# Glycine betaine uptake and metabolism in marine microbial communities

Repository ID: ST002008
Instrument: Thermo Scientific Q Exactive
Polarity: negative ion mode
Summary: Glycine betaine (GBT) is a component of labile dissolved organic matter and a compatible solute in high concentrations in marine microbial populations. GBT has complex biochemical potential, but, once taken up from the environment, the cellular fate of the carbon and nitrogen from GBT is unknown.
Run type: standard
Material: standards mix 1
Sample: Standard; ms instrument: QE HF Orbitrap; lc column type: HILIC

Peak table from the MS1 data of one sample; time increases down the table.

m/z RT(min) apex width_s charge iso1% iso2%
210.059 8.49 1.7e5 15 - - -
122.035 8.49 1.2e5 9 - - -
61.004 8.51 2.9e5 7 - - -
228.022 8.51 2.1e5 23 - - -
226.054 8.51 1.8e5 55 - - -
114.019 8.51 1.2e5 11 - - -
88.003 8.51 1.2e5 28 - - -
68.013 8.52 2.2e5 13 - - -
112.998 8.52 1.8e5 62 - - -
227.202 8.52 1.3e5 8 - - -
95.024 8.52 1.0e5 8 - - -
130.040 8.54 2.7e5 11 - - -
61.998 8.54 1.8e5 13 - - -
166.957 8.54 1.0e5 11 - - -
249.970 8.55 1.5e5 57 - - -
63.999 8.57 1.7e5 10 - - -
262.908 8.57 1.1e5 17 - - -
213.073 8.58 1.6e5 34 - - -
171.067 8.60 4.1e5 10 - - -
163.062 8.60 3.5e5 6 - - -
121.051 8.60 3.0e5 9 - - -
157.051 8.60 2.3e5 11 - - -
312.902 8.60 2.2e5 6 - - -
159.067 8.60 1.9e5 15 - - -
228.024 8.60 1.8e5 8 - - -
208.014 8.60 9.6e4 17 - - -
114.935 8.62 4.8e5 7 - - -
60.974 8.62 1.6e5 14 - - -
136.051 8.62 1.6e5 15 - - -
194.906 8.62 1.4e5 20 - - -
80.916 8.62 1.2e5 10 - - -
76.969 8.62 1.1e5 8 - - -
61.006 8.63 2.4e5 27 - - -
238.949 8.63 1.7e5 21 - - -
246.930 8.65 3.2e5 27 - - -
61.011 8.65 2.3e5 15 - - -
75.993 8.65 1.9e5 8 - - -
60.978 8.68 2.0e5 17 - - -
256.911 8.68 1.1e5 10 - - -
89.023 8.68 1.1e5 16 - - -
